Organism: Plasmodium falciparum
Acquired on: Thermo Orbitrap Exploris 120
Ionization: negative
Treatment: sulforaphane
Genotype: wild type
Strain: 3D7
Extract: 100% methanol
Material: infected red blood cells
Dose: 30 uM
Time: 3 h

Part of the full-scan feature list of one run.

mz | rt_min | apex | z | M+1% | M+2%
969.665 | 12.48 | 6.7e4 | - | - | -
800.722 | 12.49 | 3.0e5 | 1 | 22 | -
702.759 | 12.49 | 2.7e5 | - | - | -
892.697 | 12.49 | 1.9e5 | - | - | -
873.701 | 12.49 | 1.6e5 | - | - | -
914.688 | 12.49 | 1.6e5 | - | - | -
950.009 | 12.49 | 1.3e5 | - | - | -
630.994 | 12.49 | 1.1e5 | - | - | -
766.075 | 12.49 | 8.7e4 | - | - | -
642.277 | 12.49 | 8.4e4 | - | - | -
959.668 | 12.51 | 1.9e5 | - | - | -
609.012 | 12.51 | 1.7e5 | - | - | -
928.688 | 12.51 | 1.2e5 | - | - | -
716.090 | 12.51 | 1.2e5 | - | - | -
822.389 | 12.51 | 9.5e4 | - | - | -
808.723 | 12.53 | 2.9e5 | - | - | -
879.366 | 12.53 | 2.0e5 | - | - | -
1020.652 | 12.53 | 1.0e5 | - | - | -
1032.647 | 12.53 | 7.1e4 | - | - | -
844.045 | 12.54 | 2.5e5 | - | - | -
751.411 | 12.54 | 2.3e5 | - | - | -
1012.650 | 12.54 | 1.4e5 | - | - | -
228.924 | 12.54 | 1.1e5 | - | - | -
738.080 | 12.56 | 2.0e5 | - | - | -
985.330 | 12.56 | 1.7e5 | - | - | -
963.340 | 12.56 | 1.3e5 | - | - | -
915.356 | 12.56 | 7.9e4 | - | - | -
115.004 | 12.57 | 2.8e5 | - | - | -
810.070 | 12.57 | 9.0e4 | - | - | -
760.095 | 12.57 | 8.7e4 | - | - | -
199.145 | 12.57 | 8.1e4 | - | - | -
980.011 | 12.57 | 7.6e4 | - | - | -
1004.170 | 12.59 | 1.0e5 | - | - | -
998.162 | 12.59 | 7.7e4 | 2 | 144 | -
822.752 | 12.59 | 6.9e4 | - | - | -
275.088 | 12.60 | 9.1e4 | - | - | -
392.855 | 12.60 | 7.2e4 | - | - | -
928.018 | 12.62 | 1.4e5 | - | - | -
362.051 | 12.62 | 1.4e5 | - | - | -
122.970 | 12.62 | 8.7e4 | - | - | -
814.736 | 12.62 | 7.3e4 | - | - | -
392.043 | 12.62 | 7.0e4 | - | - | -
372.141 | 12.63 | 2.0e5 | - | - | -
400.885 | 12.63 | 1.1e5 | - | - | -
259.022 | 12.65 | 5.8e5 | - | - | -
102.990 | 12.65 | 8.8e4 | - | - | -
971.691 | 12.65 | 7.9e4 | - | - | -
931.358 | 12.66 | 1.7e5 | - | - | -
830.737 | 12.66 | 1.7e5 | - | - | -
286.890 | 12.66 | 1.3e5 | - | - | -
71.014 | 12.66 | 1.2e5 | - | - | -
180.926 | 12.66 | 1.1e5 | - | - | -
769.771 | 12.66 | 9.4e4 | - | - | -
916.036 | 12.66 | 7.5e4 | - | - | -
1010.162 | 12.68 | 1.2e5 | - | - | -
205.160 | 12.68 | 9.4e4 | - | - | -
621.815 | 12.68 | 9.3e4 | - | - | -
727.779 | 12.68 | 7.5e4 | - | - | -
803.403 | 12.69 | 1.2e5 | - | - | -
246.898 | 12.69 | 1.0e5 | - | - | -
212.955 | 12.69 | 9.0e4 | - | - | -
119.035 | 12.71 | 8.6e4 | - | - | -
942.715 | 12.71 | 8.0e4 | - | - | -
315.402 | 12.71 | 7.5e4 | - | - | -
246.942 | 12.72 | 3.8e5 | - | - | -
923.363 | 12.72 | 1.7e5 | - | - | -
124.002 | 12.72 | 1.6e5 | - | - | -
724.773 | 12.72 | 1.2e5 | - | - | -
739.259 | 12.74 | 3.8e5 | - | - | -
845.222 | 12.74 | 2.1e5 | - | - | -
852.720 | 12.74 | 1.6e5 | - | - | -
904.199 | 12.74 | 1.4e5 | - | - | -
142.982 | 12.74 | 1.2e5 | - | - | -
865.727 | 12.74 | 1.0e5 | - | - | -
473.311 | 12.74 | 8.5e4 | - | - | -
298.247 | 12.74 | 7.6e4 | - | - | -
772.746 | 12.75 | 1.6e5 | - | - | -
383.889 | 12.75 | 1.0e5 | - | - | -
706.781 | 12.75 | 9.9e4 | - | - | -
313.078 | 12.75 | 6.6e4 | - | - | -
204.971 | 12.77 | 6.8e5 | - | - | -
253.927 | 12.77 | 6.7e5 | - | - | -
227.948 | 12.77 | 5.9e5 | - | - | -
171.960 | 12.77 | 5.4e5 | - | - | -
310.935 | 12.77 | 5.1e5 | - | - | -
182.989 | 12.77 | 4.7e5 | - | - | -
465.856 | 12.77 | 4.3e5 | - | - | -
343.896 | 12.77 | 3.8e5 | - | - | -
237.932 | 12.77 | 2.9e5 | - | - | -
147.963 | 12.77 | 2.2e5 | - | - | -
686.777 | 12.77 | 2.2e5 | - | - | -
165.973 | 12.77 | 1.9e5 | - | - | -
522.864 | 12.77 | 1.8e5 | - | - | -
211.953 | 12.77 | 1.6e5 | - | - | -
269.958 | 12.77 | 1.6e5 | - | - | -
505.848 | 12.77 | 1.6e5 | - | - | -
297.047 | 12.77 | 1.4e5 | - | - | -
181.009 | 12.77 | 1.3e5 | - | - | -
571.820 | 12.77 | 1.3e5 | - | - | -
402.883 | 12.77 | 1.3e5 | - | - | -
408.883 | 12.77 | 1.1e5 | - | - | -
761.254 | 12.77 | 1.0e5 | - | - | -
690.275 | 12.77 | 8.7e4 | - | - | -
309.951 | 12.77 | 7.1e4 | - | - | -
1033.983 | 12.77 | 7.1e4 | - | - | -
758.754 | 12.78 | 5.7e5 | - | - | -
873.713 | 12.78 | 4.1e5 | - | - | -
416.899 | 12.78 | 3.8e5 | - | - | -
482.871 | 12.78 | 3.0e5 | - | - | -
449.861 | 12.78 | 1.7e5 | - | - | -
489.853 | 12.78 | 1.5e5 | - | - | -
633.127 | 12.78 | 1.3e5 | - | - | -
102.990 | 12.78 | 1.1e5 | - | - | -
655.109 | 12.78 | 9.8e4 | - | - | -
480.853 | 12.80 | 4.2e5 | - | - | -
295.405 | 12.80 | 3.1e5 | - | - | -
739.760 | 12.80 | 2.9e5 | - | - | -
611.145 | 12.80 | 2.8e5 | - | - | -
228.938 | 12.80 | 2.7e5 | - | - | -
91.637 | 12.80 | 1.9e5 | - | - | -
316.060 | 12.80 | 1.8e5 | - | - | -
880.714 | 12.80 | 1.7e5 | - | - | -
327.051 | 12.80 | 1.6e5 | - | - | -
334.907 | 12.80 | 1.5e5 | - | - | -
914.198 | 12.80 | 1.4e5 | - | - | -
851.405 | 12.80 | 1.1e5 | - | - | -
929.706 | 12.80 | 9.7e4 | - | - | -
705.772 | 12.80 | 8.6e4 | - | - | -
936.700 | 12.80 | 8.1e4 | - | - | -
96.988 | 12.81 | 6.9e5 | - | - | -
838.056 | 12.81 | 5.8e5 | - | - | -
613.800 | 12.81 | 5.7e5 | 1 | 45 | -
507.836 | 12.81 | 4.5e5 | 1 | 48 | -
376.907 | 12.81 | 4.3e5 | - | - | -
305.069 | 12.81 | 4.1e5 | - | - | -
749.761 | 12.81 | 3.0e5 | - | - | -
666.781 | 12.81 | 2.8e5 | - | - | -
190.955 | 12.81 | 2.5e5 | - | - | -
768.082 | 12.81 | 1.8e5 | - | - | -
296.919 | 12.81 | 1.8e5 | - | - | -
944.355 | 12.81 | 1.7e5 | - | - | -
932.694 | 12.81 | 1.5e5 | - | - | -
833.744 | 12.81 | 1.3e5 | - | - | -
208.954 | 12.81 | 1.1e5 | - | - | -
980.011 | 12.81 | 1.1e5 | - | - | -
168.973 | 12.81 | 9.4e4 | - | - | -
93.020 | 12.81 | 8.2e4 | - | - | -
84.991 | 12.81 | 7.8e4 | - | - | -
453.850 | 12.83 | 6.8e5 | - | - | -
526.828 | 12.83 | 5.9e5 | 1 | 12 | -
732.091 | 12.83 | 5.3e5 | - | - | -
825.729 | 12.83 | 4.8e5 | - | - | -
707.770 | 12.83 | 3.9e5 | - | - | -
1001.332 | 12.83 | 3.6e5 | - | - | -
772.245 | 12.83 | 3.1e5 | - | - | -
825.227 | 12.83 | 2.8e5 | - | - | -
972.681 | 12.83 | 1.9e5 | - | - | -
795.417 | 12.83 | 1.8e5 | - | - | -
185.971 | 12.83 | 1.6e5 | - | - | -
816.083 | 12.83 | 1.3e5 | - | - | -
922.047 | 12.83 | 1.3e5 | - | - | -
939.706 | 12.83 | 1.1e5 | - | - | -
440.886 | 12.83 | 1.1e5 | - | - | -
928.718 | 12.83 | 1.1e5 | - | - | -
164.964 | 12.83 | 1.0e5 | - | - | -
188.934 | 12.83 | 1.0e5 | - | - | -
866.058 | 12.83 | 8.3e4 | - | - | -
654.788 | 12.84 | 6.9e5 | 1 | 15 | -
145.983 | 12.84 | 6.1e5 | - | - | -
601.806 | 12.84 | 3.3e5 | - | - | -
760.752 | 12.84 | 3.2e5 | - | - | -
719.095 | 12.84 | 2.3e5 | - | - | -
754.417 | 12.84 | 2.3e5 | 3 | 74 | -
580.312 | 12.84 | 2.2e5 | 2 | 83 | -
919.699 | 12.84 | 1.8e5 | - | - | -
961.690 | 12.84 | 1.5e5 | - | - | -
992.689 | 12.84 | 1.5e5 | - | - | -
845.392 | 12.84 | 1.4e5 | - | - | -
872.070 | 12.84 | 1.3e5 | - | - | -
356.904 | 12.84 | 1.1e5 | - | - | -
454.352 | 12.84 | 1.1e5 | - | - | -
923.222 | 12.84 | 8.5e4 | - | - | -
167.961 | 12.84 | 8.1e4 | - | - | -
392.855 | 12.84 | 7.8e4 | - | - | -
350.040 | 12.84 | 7.7e4 | - | - | -
894.052 | 12.84 | 7.7e4 | - | - | -
70.311 | 12.84 | 6.8e4 | - | - | -
368.384 | 12.86 | 7.4e5 | 2 | 62 | -
802.738 | 12.86 | 7.0e5 | 1 | 13 | -
484.850 | 12.86 | 6.0e5 | - | - | -
970.681 | 12.86 | 3.2e5 | - | - | -
789.738 | 12.86 | 2.5e5 | - | - | -
792.240 | 12.86 | 2.4e5 | - | - | -
886.727 | 12.86 | 1.7e5 | - | - | -
860.717 | 12.86 | 1.6e5 | - | - | -
1014.998 | 12.86 | 1.5e5 | - | - | -
822.753 | 12.86 | 1.2e5 | - | - | -
836.749 | 12.86 | 1.2e5 | - | - | -
674.797 | 12.86 | 1.1e5 | - | - | -
1008.162 | 12.86 | 1.0e5 | - | - | -
